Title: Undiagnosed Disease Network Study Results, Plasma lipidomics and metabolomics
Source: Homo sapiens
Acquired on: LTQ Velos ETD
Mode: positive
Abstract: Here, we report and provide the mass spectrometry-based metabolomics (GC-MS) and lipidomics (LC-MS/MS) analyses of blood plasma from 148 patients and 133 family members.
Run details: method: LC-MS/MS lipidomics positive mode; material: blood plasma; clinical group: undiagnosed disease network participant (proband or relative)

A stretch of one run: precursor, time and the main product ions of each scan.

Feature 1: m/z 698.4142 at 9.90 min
191.1295 <49>,
452.2240 <202>,
508.2653 <353>,
586.3415 <101>,
641.8134 <60>,
642.4254 <999>,
681.5151 <37>

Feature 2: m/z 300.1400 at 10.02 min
81.0983 <72>,
102.1108 <35>,
105.9726 <37>,
148.9840 <62>,
158.0892 <32>,
168.1334 <95>,
176.0941 <53>,
198.9138 <57>,
210.2686 <152>,
214.9641 <110>,
226.0449 <103>,
240.2016 <541>,
241.0963 <44>,
244.2651 <70>,
257.2928 <32>,
258.2469 <50>,
258.8786 <64>,
262.8519 <55>,
270.1773 <79>,
272.1558 <117>,
282.1331 <434>,
283.2498 <999>

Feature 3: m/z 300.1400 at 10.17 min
70.9849 <57>,
83.1033 <67>,
107.9288 <105>,
145.0980 <46>,
161.1216 <33>,
167.9126 <41>,
172.9238 <32>,
177.1686 <48>,
199.1509 <193>,
200.1064 <52>,
202.0992 <64>,
215.9173 <119>,
234.1031 <45>,
245.0826 <144>,
255.9723 <168>,
258.1009 <120>,
258.8639 <108>,
260.0580 <50>,
265.1919 <156>,
274.9405 <34>,
282.1212 <999>,
283.3370 <966>

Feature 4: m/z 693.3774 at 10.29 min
115.9385 <47>,
133.0862 <46>,
164.9196 <177>,
168.8095 <50>,
184.0735 <117>,
209.1773 <53>,
224.8361 <50>,
242.1550 <62>,
259.9972 <44>,
335.1814 <52>,
430.7823 <46>,
449.0585 <47>,
611.3933 <107>,
635.3948 <84>,
647.0216 <50>,
674.3776 <239>,
675.3785 <157>,
693.3853 <999>

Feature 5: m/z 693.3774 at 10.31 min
350.9766 <87>,
566.8615 <108>,
568.2639 <62>,
573.4896 <161>,
595.4941 <142>,
608.4390 <109>,
610.5668 <139>,
611.4468 <237>,
617.5631 <75>,
619.3661 <61>,
632.4991 <172>,
633.4729 <435>,
634.5892 <126>,
635.5188 <583>,
636.3317 <77>,
637.3093 <181>,
661.5627 <82>,
664.3581 <79>,
674.4781 <334>,
675.5154 <999>,
676.5786 <523>,
684.4295 <68>

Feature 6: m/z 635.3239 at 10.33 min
219.1567 <41>,
241.1942 <98>,
271.1353 <53>,
467.2644 <51>,
523.2090 <254>,
579.2867 <999>,
617.5253 <37>,
618.4545 <176>

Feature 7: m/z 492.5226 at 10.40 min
114.9796 <50>,
132.0063 <162>,
156.0063 <112>,
173.0328 <999>,
434.4702 <119>,
492.5234 <33>

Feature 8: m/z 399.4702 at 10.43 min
129.0341 <45>,
199.0243 <89>,
255.1921 <198>,
273.1855 <51>,
296.2798 <32>,
299.1158 <586>,
311.3015 <737>,
341.1820 <31>,
353.2987 <69>,
358.4112 <999>,
363.1871 <34>,
376.4442 <47>,
381.2968 <215>,
382.2213 <31>

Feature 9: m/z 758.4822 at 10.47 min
125.1643 <45>,
147.0678 <44>,
184.0728 <999>,
278.2931 <38>,
280.7870 <40>,
281.0510 <129>,
283.2632 <64>,
341.0157 <106>,
370.3528 <42>,
393.4513 <51>,
434.1221 <47>,
466.7482 <43>,
513.8773 <43>,
560.9305 <44>,
575.4249 <90>,
660.6038 <47>,
718.3965 <46>,
750.0516 <39>

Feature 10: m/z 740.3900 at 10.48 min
309.3613 <195>,
397.2623 <42>,
433.2551 <33>,
443.3604 <40>,
548.3204 <372>,
549.2942 <663>,
550.3139 <999>,
557.4995 <75>,
604.4821 <39>,
655.3788 <60>,
680.7045 <132>,
681.4341 <941>,
682.5248 <166>,
721.5306 <96>,
722.5021 <110>,
723.6139 <704>,
728.8720 <58>

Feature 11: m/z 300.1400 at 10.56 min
109.1347 <32>,
132.1226 <42>,
145.0090 <180>,
167.9571 <32>,
181.0400 <50>,
215.1891 <65>,
239.9655 <183>,
242.0327 <156>,
255.0895 <131>,
257.2082 <32>,
258.2016 <36>,
263.0803 <64>,
264.0448 <112>,
282.2312 <598>,
283.1260 <999>,
283.7994 <81>

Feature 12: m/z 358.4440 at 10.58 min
91.1181 <162>,
114.1468 <181>,
160.9237 <149>,
165.0876 <134>,
176.0876 <213>,
211.0508 <147>,
221.2045 <249>,
227.2743 <166>,
256.2831 <165>,
269.2060 <430>,
270.2611 <177>,
273.2004 <244>,
274.1666 <166>,
277.0547 <252>,
294.3091 <354>,
298.0341 <423>,
298.8992 <339>,
299.8950 <184>,
321.9732 <145>,
323.2885 <147>,
340.3503 <999>,
341.1705 <935>

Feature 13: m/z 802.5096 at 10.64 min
184.2289 <248>,
495.3485 <175>,
496.1721 <179>,
517.1866 <186>,
584.0738 <158>,
648.3752 <161>,
673.9346 <142>,
717.3880 <999>,
718.4741 <199>,
719.4407 <267>,
720.4337 <696>,
721.4406 <242>,
741.8914 <351>,
742.6819 <424>,
743.4990 <439>,
744.4614 <628>,
745.3715 <221>,
766.6043 <167>,
783.5725 <412>,
784.5651 <813>,
785.5869 <792>,
792.9592 <369>

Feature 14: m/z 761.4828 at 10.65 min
164.9202 <92>,
179.1064 <57>,
184.0731 <213>,
219.1739 <999>

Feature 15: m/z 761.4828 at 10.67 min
203.1186 <76>,
219.0907 <999>,
576.1548 <48>,
632.4124 <63>,
687.5706 <37>,
688.3897 <120>,
744.2759 <265>,
761.4838 <71>

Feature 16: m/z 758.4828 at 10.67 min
147.0654 <40>,
149.0444 <77>,
164.9213 <44>,
184.0730 <999>,
221.0836 <94>,
225.0419 <51>,
281.0503 <168>,
283.2627 <96>,
299.0597 <72>,
326.9646 <35>,
341.0163 <129>,
355.0706 <75>,
359.0271 <48>,
415.0343 <76>

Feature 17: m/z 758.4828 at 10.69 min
184.0495 <453>,
281.0466 <660>,
282.1028 <95>,
283.2036 <163>,
299.1443 <78>,
341.0059 <158>,
415.2369 <126>,
429.1021 <342>,
473.2401 <98>,
503.0139 <999>,
504.0419 <95>,
639.4967 <80>,
673.3746 <268>,
676.2894 <98>,
677.2573 <118>,
698.2438 <270>,
699.2501 <268>,
700.1356 <488>,
701.3226 <296>,
737.4326 <116>,
740.4548 <443>,
741.5067 <723>

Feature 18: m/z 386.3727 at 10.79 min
107.1451 <59>,
109.1173 <66>,
110.9979 <40>,
145.1108 <48>,
158.9898 <42>,
164.0905 <55>,
195.1925 <76>,
214.2748 <54>,
245.1729 <47>,
255.2800 <65>,
300.8494 <60>,
326.1503 <96>,
327.2510 <194>,
331.2752 <91>,
341.2294 <87>,
342.2126 <39>,
345.0041 <170>,
350.2770 <88>,
356.9722 <55>,
365.2537 <84>,
368.3100 <999>,
369.3102 <322>

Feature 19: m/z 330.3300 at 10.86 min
311.2959 <106>,
312.3040 <999>,
313.2674 <490>

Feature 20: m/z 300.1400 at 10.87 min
97.1281 <87>,
137.1316 <154>,
171.0052 <92>,
175.1706 <129>,
201.2442 <123>,
226.0940 <109>,
227.0439 <71>,
240.1271 <414>,
243.2296 <94>,
256.2398 <124>,
257.9456 <210>,
258.8123 <89>,
282.1324 <927>,
283.3085 <999>

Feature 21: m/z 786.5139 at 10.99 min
128.9532 <80>,
164.9203 <123>,
178.8406 <49>,
184.0728 <999>,
185.9541 <34>,
201.8224 <36>,
219.1740 <260>,
266.1155 <49>,
309.2790 <81>,
310.2821 <56>,
311.2935 <143>,
350.1712 <284>,
422.1193 <40>,
432.7337 <41>,
619.4059 <46>

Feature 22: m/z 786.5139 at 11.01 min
184.1162 <124>,
219.2567 <120>,
309.3322 <96>,
350.1503 <555>,
568.3467 <999>,
683.2301 <57>,
701.3240 <448>,
702.3515 <54>,
704.3694 <80>,
705.2802 <165>,
712.4439 <56>,
725.5804 <59>,
726.4417 <168>,
727.3755 <163>,
728.4534 <83>,
729.2111 <64>,
730.6555 <55>,
742.3978 <100>,
745.3107 <78>,
767.4910 <57>,
768.5801 <184>,
769.6867 <338>

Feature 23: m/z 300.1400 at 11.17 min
125.1461 <84>,
186.9808 <69>,
217.1010 <108>,
239.9360 <212>,
240.8851 <87>,
243.1728 <45>,
244.1003 <109>,
256.1790 <59>,
256.9369 <136>,
282.2354 <999>,
283.2359 <898>,
284.1675 <171>

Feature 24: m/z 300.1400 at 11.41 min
139.1805 <103>,
145.0034 <127>,
167.9636 <79>,
199.1743 <54>,
200.2451 <85>,
208.0894 <202>,
214.9401 <76>,
216.0551 <113>,
227.1332 <55>,
240.0421 <652>,
242.1029 <37>,
244.2800 <207>,
255.0620 <243>,
256.0601 <31>,
258.2828 <67>,
258.8998 <105>,
282.1451 <196>,
283.2274 <999>

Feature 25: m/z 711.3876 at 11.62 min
114.8441 <34>,
117.0096 <55>,
117.0834 <32>,
149.1439 <33>,
245.0927 <84>,
261.1276 <32>,
353.1865 <244>,
377.2367 <34>,
383.1984 <149>,
391.1058 <207>,
401.2071 <57>,
417.1544 <109>,
443.4240 <30>,
446.9418 <33>,
447.1680 <738>,
543.5902 <30>,
626.4191 <164>,
653.3351 <999>,
684.6493 <32>,
707.1880 <38>

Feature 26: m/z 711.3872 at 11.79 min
119.0917 <165>,
127.8575 <191>,
133.0858 <413>,
140.0609 <154>,
166.9305 <143>,
235.9478 <157>,
281.1026 <155>,
353.1889 <191>,
360.0705 <139>,
381.3771 <161>,
390.4320 <159>,
417.1604 <181>,
417.2070 <144>,
447.1704 <329>,
454.2914 <568>,
455.3036 <194>,
457.2313 <735>,
458.2319 <229>,
479.2400 <171>,
626.4150 <479>,
653.3326 <999>,
656.2234 <169>

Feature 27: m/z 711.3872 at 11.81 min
385.3030 <75>,
454.3682 <86>,
455.2228 <56>,
457.2665 <276>,
458.2393 <67>,
518.5073 <58>,
591.2936 <35>,
613.4415 <65>,
621.2627 <31>,
625.5048 <97>,
626.3871 <163>,
627.3072 <72>,
629.1316 <101>,
630.0010 <34>,
650.7023 <53>,
651.4216 <66>,
653.3110 <999>,
654.3238 <71>,
669.8559 <32>,
693.4942 <157>,
694.3849 <92>,
702.9890 <101>

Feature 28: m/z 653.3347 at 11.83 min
353.1956 <43>,
369.1501 <37>,
391.0860 <188>,
401.2701 <34>,
447.1714 <999>,
597.2724 <432>,
636.4902 <85>

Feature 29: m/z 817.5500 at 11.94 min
219.1599 <80>,
576.2661 <788>,
632.3148 <999>,
688.3495 <208>,
800.6522 <50>

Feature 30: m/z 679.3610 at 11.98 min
183.9257 <127>,
308.9580 <117>,
310.2695 <71>,
322.2631 <73>,
338.1972 <38>,
369.8053 <113>,
395.4146 <44>,
433.4759 <81>,
441.2557 <206>,
470.5578 <166>,
531.3911 <77>,
593.7175 <259>,
605.4202 <170>,
618.6931 <69>,
620.2304 <42>,
621.4606 <212>,
636.5432 <65>,
643.5367 <247>,
661.5137 <162>,
662.3648 <999>,
669.9880 <56>

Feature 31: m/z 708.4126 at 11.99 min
184.1627 <93>,
477.4612 <31>,
605.8229 <30>,
609.8341 <133>,
618.4033 <35>,
621.3135 <466>,
622.3636 <999>,
625.7263 <49>,
626.7497 <73>,
643.4827 <45>,
647.8224 <33>,
648.5392 <37>,
650.1454 <33>,
650.9272 <39>,
663.6179 <79>,
676.4451 <41>,
689.5845 <137>,
690.5610 <218>,
691.5718 <229>,
699.6666 <44>

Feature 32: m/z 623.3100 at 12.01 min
147.1166 <85>,
148.1199 <48>,
189.1638 <33>,
223.0517 <24>,
239.0465 <33>,
244.9971 <88>,
246.0007 <22>,
295.1090 <37>,
296.1126 <37>,
321.0282 <37>,
377.0910 <82>,
378.0941 <72>,
433.1536 <469>,
434.1566 <701>,
435.1589 <117>,
510.1866 <27>,
566.2513 <33>,
623.3159 <999>

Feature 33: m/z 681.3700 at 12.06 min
256.2762 <56>,
262.3230 <130>,
263.1859 <64>,
421.8525 <48>,
428.0997 <32>,
500.5738 <107>,
501.4564 <64>,
519.5409 <73>,
546.9495 <41>,
561.2755 <33>,
593.3716 <32>,
618.2967 <82>,
621.3909 <370>,
622.3611 <999>,
625.1620 <163>,
639.3342 <347>,
662.7906 <46>,
663.6035 <86>,
664.4624 <33>,
673.1490 <363>

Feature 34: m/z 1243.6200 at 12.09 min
621.2219 <576>,
622.2634 <999>,
623.2922 <549>

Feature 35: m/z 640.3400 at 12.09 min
341.4166 <42>,
388.2650 <32>,
433.2326 <66>,
434.2416 <101>,
583.3867 <34>,
584.3977 <237>,
622.8546 <50>,
623.4850 <999>

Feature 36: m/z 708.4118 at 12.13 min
411.3463 <87>,
544.4060 <127>,
566.3875 <35>,
573.0433 <45>,
573.7320 <82>,
619.5664 <43>,
621.4778 <786>,
622.3972 <999>,
623.4761 <56>,
632.5167 <85>,
649.2933 <49>,
650.8037 <60>,
689.9417 <141>,
691.5181 <324>

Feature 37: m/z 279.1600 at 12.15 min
149.0282 <281>,
167.0484 <112>,
187.1873 <39>,
193.0430 <39>,
205.0246 <999>,
215.0692 <222>,
223.0278 <628>,
261.1874 <41>

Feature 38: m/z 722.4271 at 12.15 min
184.1678 <41>,
216.2689 <45>,
410.1930 <32>,
621.3791 <69>,
622.5651 <34>,
639.6028 <54>,
661.4642 <62>,
662.8597 <42>,
663.6630 <38>,
664.4442 <41>,
686.4833 <31>,
703.8005 <54>,
704.6151 <191>,
705.5790 <999>

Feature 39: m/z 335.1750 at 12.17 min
205.0755 <48>,
213.1641 <72>,
215.1564 <48>,
222.9908 <259>,
243.1433 <546>,
269.1917 <30>,
271.2625 <400>,
277.1167 <96>,
279.0734 <999>,
281.1400 <81>,
317.2068 <31>

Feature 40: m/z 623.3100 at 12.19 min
147.1165 <69>,
148.1200 <36>,
189.1634 <22>,
223.0521 <18>,
239.0461 <28>,
244.9969 <65>,
279.1130 <18>,
295.1083 <37>,
296.1125 <23>,
321.0280 <24>,
377.0905 <60>,
378.0941 <55>,
433.1533 <336>,
434.1562 <540>,
435.1586 <112>,
510.1888 <17>,
566.2508 <25>,
623.3157 <999>

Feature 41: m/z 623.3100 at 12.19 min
216.2548 <35>,
241.2566 <45>,
242.2630 <53>,
271.2208 <72>,
272.2850 <82>,
273.2835 <50>,
279.1371 <47>,
280.1197 <47>,
335.1691 <69>,
336.2350 <88>,
337.1912 <82>,
377.1281 <37>,
433.1681 <246>,
434.1966 <364>,
435.2674 <71>,
454.2279 <44>,
509.2235 <64>,
510.2668 <232>,
511.2337 <313>,
565.4303 <49>,
566.3259 <449>,
567.2648 <999>

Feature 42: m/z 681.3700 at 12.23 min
199.1845 <80>,
262.3148 <454>,
311.3017 <95>,
355.7326 <128>,
500.4614 <671>,
501.5320 <182>,
518.3370 <282>,
519.4684 <133>,
546.8492 <231>,
561.6212 <113>,
599.0691 <88>,
607.3221 <158>,
620.1479 <110>,
621.3466 <508>,
622.3163 <829>,
623.3751 <253>,
636.9086 <166>,
639.4580 <85>,
662.8300 <264>,
663.5619 <628>,
664.5066 <196>,
673.0236 <999>

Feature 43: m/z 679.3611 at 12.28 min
235.1868 <38>,
337.2749 <61>,
364.2991 <79>,
511.2918 <103>,
545.5895 <85>,
549.5220 <54>,
574.4225 <73>,
581.1063 <57>,
594.9454 <36>,
604.3114 <67>,
618.6595 <174>,
619.4722 <240>,
620.9996 <79>,
653.5421 <33>,
657.2342 <120>,
661.4050 <568>,
662.4758 <999>

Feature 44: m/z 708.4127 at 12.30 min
550.0737 <81>,
621.3212 <89>,
622.3310 <240>,
623.4089 <668>,
625.4510 <308>,
626.3823 <249>,
627.1853 <119>,
632.5440 <128>,
634.5870 <84>,
647.4841 <85>,
648.2738 <280>,
649.7941 <130>,
650.4921 <297>,
664.2682 <176>,
665.1659 <102>,
666.4398 <78>,
686.2836 <474>,
689.7405 <243>,
690.8595 <494>,
691.5109 <999>,
695.9816 <154>,
700.2996 <160>

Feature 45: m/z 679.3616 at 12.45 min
247.2598 <34>,
271.1005 <33>,
309.3763 <57>,
473.3881 <33>,
503.4807 <31>,
573.7397 <48>,
594.0415 <58>,
595.1768 <39>,
597.0567 <65>,
619.3550 <151>,
621.2157 <472>,
622.0703 <33>,
623.5815 <45>,
635.6562 <58>,
643.2622 <83>,
652.7611 <34>,
661.7629 <346>,
662.5261 <999>,
668.4407 <42>,
670.1395 <31>,
671.1835 <33>,
677.5131 <33>

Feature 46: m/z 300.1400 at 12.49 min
81.0949 <276>,
154.9791 <181>,
157.1064 <86>,
159.1030 <105>,
161.1296 <108>,
168.0463 <287>,
200.2214 <119>,
210.1674 <112>,
215.0336 <63>,
216.0612 <145>,
218.0435 <281>,
220.8995 <408>,
223.2551 <143>,
229.1949 <73>,
240.0734 <999>,
241.1552 <484>,
255.8385 <180>,
257.1611 <243>,
259.0119 <266>,
272.1790 <69>,
282.1005 <881>,
283.2655 <862>

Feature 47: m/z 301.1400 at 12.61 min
300.9936 <9>,
301.0269 <5>,
301.0591 <5>,
301.0756 <5>,
301.1438 <999>,
301.1825 <6>,
301.2018 <6>,
301.2476 <6>

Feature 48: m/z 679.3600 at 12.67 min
309.1038 <40>,
535.3355 <31>,
593.3815 <31>,
597.2061 <62>,
617.4260 <34>,
619.1010 <120>,
620.2501 <54>,
621.5417 <161>,
623.4742 <40>,
643.5291 <48>,
644.4185 <30>,
661.3183 <527>,
662.4331 <999>

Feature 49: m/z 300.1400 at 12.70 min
123.1587 <38>,
175.1600 <20>,
199.2232 <17>,
213.0982 <21>,
214.0748 <19>,
219.1220 <11>,
223.7460 <15>,
227.2834 <15>,
240.0176 <187>,
240.9177 <11>,
243.2198 <46>,
245.3031 <11>,
254.1673 <35>,
254.9793 <19>,
256.2421 <17>,
258.9073 <47>,
265.2331 <10>,
276.8525 <38>,
281.0900 <16>,
282.1659 <168>,
283.1472 <191>,
300.1411 <999>

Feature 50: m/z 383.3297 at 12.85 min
107.1303 <58>,
155.1527 <46>,
157.1407 <195>,
163.1261 <93>,
175.1485 <61>,
191.2178 <55>,
197.0913 <58>,
199.1786 <52>,
219.2222 <54>,
229.2026 <72>,
239.1664 <115>,
247.2657 <191>,
253.1537 <139>,
271.1088 <91>,
298.9065 <45>,
323.0287 <193>,
325.2448 <50>,
341.2335 <55>,
348.1711 <48>,
355.3822 <54>,
365.3448 <999>,
366.3279 <177>

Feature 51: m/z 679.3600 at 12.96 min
309.2591 <32>,
593.7761 <41>,
595.0353 <37>,
596.9807 <70>,
597.8641 <35>,
618.5208 <61>,
619.3323 <142>,
620.6390 <76>,
621.4398 <135>,
634.8076 <36>,
660.5583 <38>,
661.4718 <497>,
662.5073 <999>,
670.7074 <128>

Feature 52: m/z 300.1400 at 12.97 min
144.8662 <123>,
168.2042 <111>,
169.1107 <103>,
212.0445 <150>,
213.1938 <257>,
215.0985 <136>,
218.0274 <103>,
218.8091 <83>,
229.1982 <78>,
230.0988 <80>,
239.9694 <435>,
240.9744 <95>,
242.1756 <172>,
243.9499 <310>,
245.0526 <210>,
254.1088 <120>,
256.0632 <241>,
259.1030 <80>,
264.2503 <136>,
271.2022 <99>,
277.9844 <168>,
283.3420 <999>

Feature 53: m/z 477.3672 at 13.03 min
91.8675 <124>,
114.0141 <141>,
116.0279 <137>,
117.0005 <124>,
126.9976 <111>,
128.9532 <999>,
133.0853 <361>,
164.9199 <890>,
167.9931 <444>,
203.9140 <125>,
247.7899 <125>,
277.2179 <176>,
301.2113 <257>,
310.2432 <201>,
357.1464 <866>

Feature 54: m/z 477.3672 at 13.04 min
123.0584 <70>,
164.9930 <46>,
167.9579 <66>,
326.1880 <49>,
348.1964 <73>,
357.1733 <88>,
359.1588 <91>,
392.9030 <70>,
394.7853 <46>,
417.0294 <169>,
418.1471 <100>,
418.9455 <174>,
419.7567 <102>,
431.2879 <42>,
433.0300 <81>,
435.2940 <50>,
441.1873 <89>,
445.1891 <103>,
458.7138 <84>,
459.3760 <445>,
460.2661 <999>,
468.7519 <179>

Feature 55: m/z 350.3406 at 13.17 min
86.1226 <365>,
112.1390 <44>,
171.0967 <999>,
182.1816 <37>,
218.1268 <917>,
238.1069 <39>,
247.2653 <39>,
332.2963 <89>,
333.2523 <42>

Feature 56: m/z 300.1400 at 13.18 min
129.0392 <42>,
158.1491 <56>,
205.1895 <78>,
215.9307 <67>,
228.1849 <64>,
240.1014 <533>,
241.0540 <195>,
242.0842 <283>,
244.8556 <43>,
256.1295 <76>,
259.0722 <89>,
259.9037 <121>,
262.1863 <160>,
272.2727 <58>,
282.2904 <166>,
283.1879 <999>

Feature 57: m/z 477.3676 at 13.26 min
128.9496 <57>,
277.1413 <56>,
293.2935 <58>,
323.1010 <81>,
357.2197 <122>,
360.9452 <111>,
391.7297 <74>,
392.9694 <122>,
394.8203 <59>,
396.1107 <54>,
403.1447 <69>,
416.3983 <47>,
417.1222 <181>,
418.2376 <179>,
419.1727 <157>,
432.8039 <55>,
441.0233 <125>,
445.2462 <115>,
459.3300 <489>,
460.1923 <999>,
461.2185 <52>,
468.8559 <55>

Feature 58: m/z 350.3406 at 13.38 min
86.0861 <238>,
112.0538 <52>,
115.1312 <43>,
143.0633 <59>,
144.1288 <68>,
168.0190 <47>,
171.0856 <999>,
218.2148 <846>,
289.9796 <31>,
292.3305 <38>,
308.2046 <38>,
332.3221 <101>,
333.1964 <45>

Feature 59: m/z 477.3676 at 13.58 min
128.9531 <999>,
133.0855 <231>,
163.1123 <181>,
164.9204 <884>,
167.9930 <764>,
169.9909 <232>,
196.9604 <167>,
249.9751 <139>,
267.9217 <131>,
275.2873 <143>,
277.2158 <320>,
278.2188 <363>,
309.2404 <315>,
310.2439 <293>,
357.1452 <537>

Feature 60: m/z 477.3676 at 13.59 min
168.1520 <66>,
301.2556 <63>,
325.3283 <63>,
326.3211 <45>,
337.2306 <49>,
357.2826 <103>,
365.1629 <56>,
393.0097 <71>,
395.1254 <137>,
401.3403 <41>,
403.2926 <49>,
417.1028 <288>,
418.1296 <127>,
419.1135 <238>,
432.2646 <43>,
435.0914 <50>,
441.2260 <74>,
445.3004 <87>,
449.9022 <39>,
458.5097 <57>,
459.5299 <448>,
460.2863 <999>

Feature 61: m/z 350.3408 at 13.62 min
86.1107 <54>,
112.1371 <7>,
143.0819 <6>,
154.1264 <7>,
168.1361 <8>,
171.0757 <140>,
196.2014 <6>,
218.1317 <106>,
308.2228 <6>,
332.3030 <15>,
333.2841 <5>,
350.3449 <999>

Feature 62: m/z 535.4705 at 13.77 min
121.0524 <52>,
123.1023 <41>,
125.0837 <14>,
135.0647 <56>,
137.0874 <24>,
139.0675 <16>,
149.0869 <18>,
151.1133 <18>,
179.2032 <10>,
191.1628 <80>,
209.1653 <277>,
235.1795 <31>,
253.2186 <211>,
265.1560 <46>,
461.4254 <33>,
479.4295 <13>,
517.5020 <14>,
526.9040 <18>,
535.4662 <999>

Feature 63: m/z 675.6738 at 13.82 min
184.0728 <999>,
185.0764 <295>,
186.0771 <132>
